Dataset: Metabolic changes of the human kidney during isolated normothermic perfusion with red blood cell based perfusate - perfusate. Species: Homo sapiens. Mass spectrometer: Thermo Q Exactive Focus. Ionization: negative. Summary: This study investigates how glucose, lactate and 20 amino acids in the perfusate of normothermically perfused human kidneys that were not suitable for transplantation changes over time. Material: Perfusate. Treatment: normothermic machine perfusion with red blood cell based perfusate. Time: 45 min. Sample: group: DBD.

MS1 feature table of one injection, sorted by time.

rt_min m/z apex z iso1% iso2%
0.28 149.944 2.4e5 - - -
0.28 127.897 2.1e5 - - -
0.28 272.883 2.0e5 - - -
0.28 100.985 1.8e5 - - -
0.28 146.908 1.7e5 - - -
0.28 162.893 1.3e5 - - -
0.28 162.982 1.1e5 - - -
0.28 144.975 7.6e4 - - -
0.28 160.892 7.3e4 - - -
0.28 156.894 6.6e4 - - -
0.28 167.983 6.0e4 - - -
0.28 288.082 5.9e4 - - -
0.28 98.967 5.6e4 - - -
0.28 168.980 4.6e4 - - -
0.28 158.893 4.1e4 - - -
0.28 273.883 4.1e4 - - -
0.28 304.078 3.4e4 - - -
0.28 184.994 3.3e4 - - -
0.28 315.041 3.3e4 - - -
0.28 166.014 2.7e5 1 7 -
0.28 130.931 2.7e5 - - -
0.28 154.942 2.1e5 - - -
0.28 316.889 1.0e5 - - -
0.28 339.926 1.0e5 - - -
0.28 187.051 9.0e4 - - -
0.28 376.856 6.2e4 - - -
0.28 238.912 5.4e4 - - -
0.28 155.046 5.2e4 - - -
0.28 297.243 5.2e4 - - -
0.28 209.129 4.4e4 - - -
0.28 338.930 3.1e4 - - -
0.29 84.009 2.8e5 - - -
0.29 337.905 2.6e5 - - -
0.29 174.015 2.6e5 - - -
0.29 212.907 2.4e5 - - -
0.29 264.968 2.0e5 - - -
0.29 250.891 2.0e5 - - -
0.29 218.852 2.0e5 - - -
0.29 300.979 1.9e5 - - -
0.29 163.917 1.7e5 - - -
0.29 138.019 1.6e5 - - -
0.29 198.904 1.6e5 - - -
0.29 158.912 1.4e5 - - -
0.29 160.911 1.3e5 - - -
0.29 94.004 1.3e5 - - -
0.29 125.929 1.3e5 - - -
0.29 221.874 1.2e5 - - -
0.29 183.004 1.2e5 - - -
0.29 247.892 1.1e5 - - -
0.29 339.903 1.1e5 - - -
0.29 167.009 1.1e5 - - -
0.29 292.953 9.9e4 - - -
0.29 137.940 8.2e4 - - -
0.29 448.999 7.5e4 - - -
0.29 83.025 7.3e4 - - -
0.29 225.928 7.2e4 - - -
0.29 346.992 6.8e4 - - -
0.29 292.837 6.6e4 - - -
0.29 88.004 6.4e4 - - -
0.29 162.940 6.1e4 - - -
0.29 394.867 6.1e4 - - -
0.29 182.909 5.9e4 - - -
0.29 99.925 5.4e4 - - -
0.29 90.010 5.2e4 - - -
0.29 126.031 4.3e4 - - -
0.29 279.960 4.0e4 - - -
0.29 565.180 3.8e4 - - -
0.29 202.906 3.6e4 - - -
0.29 220.178 3.2e4 - - -
0.30 257.939 1.6e5 - - -
0.30 234.819 1.5e5 - - -
0.30 156.005 9.7e4 - - -
0.30 223.872 7.6e4 - - -
0.30 284.958 5.9e4 - - -
0.30 153.992 5.2e4 - - -
0.30 281.982 3.6e4 - - -
0.30 287.081 1.1e5 - - -
0.30 247.989 6.2e4 - - -
0.30 177.908 5.4e4 - - -
0.30 141.067 4.0e4 - - -
0.30 315.893 3.2e4 - - -
0.31 243.066 2.3e5 1 16 -
0.31 227.071 1.8e5 - - -
0.31 166.914 1.8e5 - - -
0.31 209.933 1.2e5 - - -
0.31 163.040 1.1e5 - - -
0.31 434.051 1.1e5 - - -
0.31 165.055 1.1e5 - - -
0.31 136.040 9.5e4 - - -
0.31 460.103 9.2e4 - - -
0.31 126.056 7.5e4 - - -
0.31 199.076 7.2e4 - - -
0.31 177.055 7.2e4 - - -
0.31 179.035 7.0e4 - - -
0.31 228.066 6.8e4 - - -
0.31 181.014 6.5e4 - - -
0.31 161.061 6.3e4 - - -
0.31 150.056 6.0e4 - - -
0.31 191.071 5.8e4 - - -
0.31 255.066 5.3e4 - - -
0.31 183.898 5.2e4 - - -
0.31 211.076 5.2e4 - - -
0.31 175.076 5.2e4 - - -
0.31 193.050 4.8e4 - - -
0.31 178.051 4.7e4 - - -
0.31 132.045 4.7e4 - - -
0.31 122.061 4.6e4 - - -
0.31 108.045 4.2e4 - - -
0.31 193.087 4.2e4 - - -
0.31 127.076 3.9e4 - - -
0.31 203.071 3.9e4 - - -
0.31 195.029 3.8e4 - - -
0.31 129.019 3.7e4 - - -
0.31 99.045 3.6e4 - - -
0.31 152.071 3.5e4 - - -
0.31 501.134 3.3e4 - - -
0.31 356.941 3.3e4 - - -
0.31 148.040 3.3e4 - - -
0.31 175.040 3.3e4 - - -
0.31 217.087 3.2e4 - - -
0.31 195.114 3.1e4 - - -
0.31 239.071 3.1e4 - - -
0.31 114.020 3.0e4 - - -
0.31 257.045 3.0e4 - - -
0.32 289.086 2.2e5 1 21 -
0.32 87.045 2.0e5 - - -
0.32 397.108 1.9e5 1 32 -
0.32 381.113 1.7e5 1 27 -
0.32 149.060 1.6e5 - - -
0.32 357.937 1.3e5 1 18 -
0.32 149.024 9.5e4 - - -
0.32 231.943 8.1e4 - - -
0.32 201.055 7.6e4 - - -
0.32 85.029 7.4e4 - - -
0.32 152.035 7.1e4 - - -
0.32 163.076 6.8e4 - - -
0.32 179.071 5.8e4 - - -
0.32 112.040 5.3e4 - - -
0.32 98.025 5.0e4 - - -
0.32 425.102 4.8e4 - - -
0.32 191.107 4.6e4 - - -
0.32 241.087 4.6e4 - - -
0.32 109.029 4.4e4 - - -
0.32 145.050 4.2e4 - - -
0.32 108.022 4.2e4 - - -
0.32 144.045 4.1e4 - - -
0.32 241.050 4.1e4 - - -
0.32 319.097 4.1e4 - - -
0.32 142.051 4.0e4 - - -
0.32 205.087 3.9e4 - - -
0.32 177.092 3.8e4 - - -
0.32 167.035 3.7e4 - - -
0.32 153.019 3.7e4 - - -
0.32 167.071 3.5e4 - - -
0.32 141.092 3.5e4 - - -
0.32 155.071 3.5e4 - - -
0.32 122.025 3.5e4 - - -
0.32 141.055 3.5e4 - - -
0.32 124.040 3.4e4 - - -
0.32 123.045 3.4e4 - - -
0.32 257.082 3.3e4 - - -
0.32 221.082 3.3e4 - - -
0.32 131.035 3.0e4 - - -
0.32 117.019 4.1e4 - - -
0.38 156.921 4.2e4 - - -
0.38 151.043 4.1e4 - - -
0.39 125.900 4.7e4 - - -
0.41 196.853 5.8e4 - - -
0.44 101.061 2.0e5 - - -
0.44 192.911 1.2e5 - - -
0.44 183.097 7.0e4 - - -
0.47 196.903 1.0e5 - - -
0.49 344.036 3.3e4 - - -
0.57 276.931 4.9e4 - - -
0.57 194.856 5.7e4 - - -
0.63 192.077 4.4e4 - - -
0.66 125.900 3.8e4 - - -
0.69 143.915 4.6e4 - - -
0.76 134.080 3.6e4 - - -
0.80 159.075 6.6e4 - - -
0.80 157.006 4.9e4 - - -
0.88 125.900 3.8e4 - - -
0.95 125.900 3.8e4 - - -
0.98 163.008 3.3e4 - - -
1.00 371.055 5.3e4 1 22 -
1.02 158.956 7.6e4 - - -
1.04 433.140 4.0e4 1 26 -
1.06 134.865 2.2e5 - - -
1.06 96.986 7.9e4 - - -
1.06 200.020 5.8e4 - - -
1.06 180.078 5.1e4 - - -
1.06 156.912 3.5e4 - - -
1.06 210.088 1.5e5 - - -
1.07 217.878 4.7e4 - - -
1.08 136.863 7.1e4 - - -
1.08 321.210 5.2e4 - - -
1.08 147.004 3.8e4 - - -
1.08 125.900 3.2e4 - - -
1.11 279.163 5.9e4 - - -
1.11 315.974 5.9e4 - - -
1.11 337.205 4.8e4 - - -
1.11 246.991 3.3e4 - - -
1.12 213.022 6.7e4 - - -
1.12 309.174 1.4e5 1 13 -
1.13 221.104 2.0e5 - - -
1.13 189.139 1.1e5 - - -
1.13 160.954 8.0e4 - - -
1.13 353.200 8.0e4 - - -
1.13 208.926 4.8e4 - - -
1.14 188.986 1.2e5 - - -
1.14 206.929 6.9e4 - - -
1.14 327.179 5.0e4 - - -
1.16 230.012 1.2e5 - - -
1.16 397.226 3.7e4 - - -
1.16 183.005 3.7e4 - - -
1.16 271.984 5.7e4 - - -
1.17 200.020 3.4e4 - - -
1.18 182.009 9.2e4 - - -
1.18 367.158 2.5e5 1 18 -
1.19 315.136 4.3e4 - - -
1.20 289.075 1.6e5 1 14 -
1.21 146.908 8.0e4 - - -
1.22 369.174 2.4e5 1 21 -
1.22 178.880 1.5e5 - - -
1.22 179.918 1.1e5 - - -
1.22 180.878 5.9e4 - - -
1.22 181.917 5.4e4 - - -
1.22 159.869 5.1e4 - - -
1.22 148.906 4.1e4 - - -
1.24 96.986 7.5e4 - - -
1.24 695.310 1.9e5 1 40 9
1.26 431.087 2.4e5 1 27 17
1.26 445.084 1.8e5 - - -
1.26 214.047 5.0e4 - - -
1.26 415.146 3.8e4 - - -
1.26 126.905 2.5e5 - - -
1.26 371.120 6.9e4 1 25 -
1.26 179.056 3.9e4 - - -
1.27 91.022 1.2e5 - - -
1.27 239.085 3.9e4 - - -
1.28 175.124 7.4e4 - - -
1.28 357.068 6.3e4 - - -
1.28 388.155 4.4e4 - - -
1.28 447.082 3.7e4 - - -
1.28 265.181 3.1e4 - - -
1.30 242.176 2.4e5 - - -
1.30 367.212 6.9e4 - - -
1.30 376.073 3.4e4 - - -
1.31 140.986 6.0e4 - - -
1.31 373.099 4.5e4 - - -
1.32 163.113 1.2e5 - - -
1.32 417.322 1.2e5 - - -
1.32 227.014 3.5e4 - - -
1.32 390.076 3.3e4 - - -
1.33 166.993 8.4e4 - - -
1.33 161.935 4.8e4 - - -
1.33 285.065 7.0e4 - - -
1.33 161.097 5.0e4 - - -
1.34 299.080 1.9e5 - - -
1.34 389.290 1.7e5 - - -
1.34 152.986 3.3e4 - - -
1.35 141.011 1.2e5 - - -
1.35 179.071 1.0e5 - - -
1.36 207.139 7.0e4 - - -
1.36 242.013 5.5e4 - - -
1.37 243.009 1.5e5 - - -
1.38 153.103 1.7e5 - - -
1.38 213.124 9.4e4 - - -
1.38 234.976 3.1e4 - - -
1.38 181.992 9.0e4 - - -
1.38 367.158 8.3e4 - - -
1.38 253.075 3.6e4 - - -
1.39 225.069 1.6e5 - - -
1.39 176.983 1.1e5 - - -
1.39 445.139 4.1e4 - - -
1.40 193.087 1.0e5 - - -
1.40 96.986 7.8e4 - - -
1.40 445.199 3.3e4 - - -
1.41 331.263 6.8e4 - - -
1.42 299.201 3.2e4 - - -
1.43 329.248 1.3e5 - - -
1.43 211.046 1.1e5 - - -
1.43 226.061 1.6e5 - - -
1.43 200.859 3.9e4 - - -
1.44 308.267 1.0e5 - - -
1.44 150.002 4.9e4 - - -
1.44 130.957 3.6e4 - - -
1.44 283.155 3.3e4 - - -
1.45 310.283 9.2e4 - - -
1.45 208.106 8.5e4 - - -
1.45 376.073 4.8e4 - - -
1.45 330.251 4.5e4 - - -
1.45 118.005 4.3e4 - - -
1.45 433.102 3.7e4 - - -
1.45 365.231 6.4e4 - - -
1.45 452.072 6.3e4 - - -
1.45 235.120 6.2e4 - - -
1.45 359.082 5.9e4 - - -
1.45 399.220 5.2e4 - - -
1.45 360.047 3.8e4 - - -
1.46 123.056 2.8e5 - - -
1.46 372.065 1.5e5 - - -
1.46 301.060 1.2e5 - - -
1.46 319.152 9.1e4 - - -
1.46 330.918 5.9e4 - - -
1.46 367.358 5.9e4 - - -
1.46 232.059 5.5e4 - - -
1.46 304.034 4.4e4 - - -
1.46 215.138 4.4e4 - - -
1.46 242.060 4.2e4 - - -
1.46 364.254 3.5e4 - - -
1.46 197.154 3.4e4 - - -
1.46 121.944 3.1e4 - - -
1.46 343.265 2.2e5 - - -
1.46 242.038 1.0e5 - - -
1.46 146.025 9.5e4 - - -
1.46 297.280 7.8e4 - - -
1.46 137.072 6.8e4 - - -
1.46 378.053 5.4e4 - - -
1.46 339.326 5.0e4 - - -
1.46 390.294 4.5e4 - - -
1.47 246.075 2.2e5 - - -
1.47 446.085 6.7e4 - - -
1.47 250.144 5.4e4 - - -
1.47 407.032 3.2e4 - - -
1.47 212.002 2.1e5 - - -
1.47 145.077 1.4e5 - - -
1.47 341.249 7.8e4 - - -
1.47 316.057 5.8e4 - - -
1.47 243.053 4.7e4 - - -
1.47 356.941 3.7e4 - - -
1.48 329.269 2.3e5 - - -
1.48 169.050 1.8e5 - - -
1.48 230.012 1.5e5 - - -
1.48 339.253 1.2e5 - - -
1.48 295.264 1.2e5 - - -
1.48 152.043 1.1e5 - - -
1.48 325.238 1.0e5 - - -
1.48 144.045 9.3e4 - - -
1.48 119.947 7.8e4 - - -
1.48 240.132 7.7e4 - - -
1.48 337.311 6.6e4 - - -
1.48 317.224 4.8e4 - - -
1.48 211.097 4.7e4 - - -
1.48 367.246 4.5e4 - - -
1.48 286.202 2.8e5 1 24 -
1.48 311.295 2.6e5 1 24 -
1.48 298.046 2.4e5 - - -
1.48 301.022 2.3e5 - - -
1.48 563.504 2.2e5 1 39 -
1.48 91.022 2.1e5 - - -
1.48 387.097 2.0e5 1 27 32
1.48 363.251 1.9e5 - - -
1.48 359.047 1.9e5 - - -
1.48 389.076 1.8e5 1 36 29
1.48 565.520 1.7e5 - - -
1.48 447.296 1.5e5 - - -
1.48 125.061 1.5e5 - - -
1.48 100.933 1.4e5 - - -
1.48 169.834 1.2e5 - - -
1.48 169.087 1.1e5 - - -
1.48 566.522 1.0e5 - - -
1.48 383.189 1.0e5 - - -
1.48 357.013 9.8e4 - - -
1.48 411.384 9.3e4 - - -
1.48 449.312 9.1e4 - - -
1.48 454.051 9.0e4 - - -
1.48 433.012 8.7e4 - - -
1.48 167.836 8.7e4 - - -
1.48 521.082 8.1e4 - - -
1.48 243.036 8.1e4 - - -
1.48 431.032 7.8e4 - - -
1.48 559.471 7.3e4 - - -
1.48 521.315 7.3e4 - - -
1.48 568.333 7.1e4 - - -
1.48 450.093 6.4e4 - - -
1.48 567.534 6.3e4 - - -
1.48 155.071 6.3e4 - - -
1.48 117.919 5.8e4 - - -
1.48 128.949 5.1e4 - - -
1.48 344.269 5.1e4 - - -
1.48 463.094 4.2e4 - - -
1.49 241.144 2.8e5 - - -
1.49 226.181 2.4e5 - - -
1.49 421.281 2.4e5 - - -
1.49 205.087 2.3e5 - - -
1.49 301.005 2.3e5 - - -
1.49 380.032 2.3e5 1 18 -
1.49 535.472 2.2e5 - - -
1.49 375.024 1.6e5 - - -
1.49 561.488 1.5e5 - - -
1.49 233.154 1.4e5 - - -
1.49 355.158 1.3e5 - - -
1.49 381.173 1.2e5 - - -
1.49 138.019 1.2e5 - - -
1.49 542.318 1.2e5 - - -
1.49 349.204 1.1e5 - - -
1.49 365.267 1.1e5 - - -
1.49 251.202 1.0e5 - - -
1.49 181.035 9.5e4 - - -
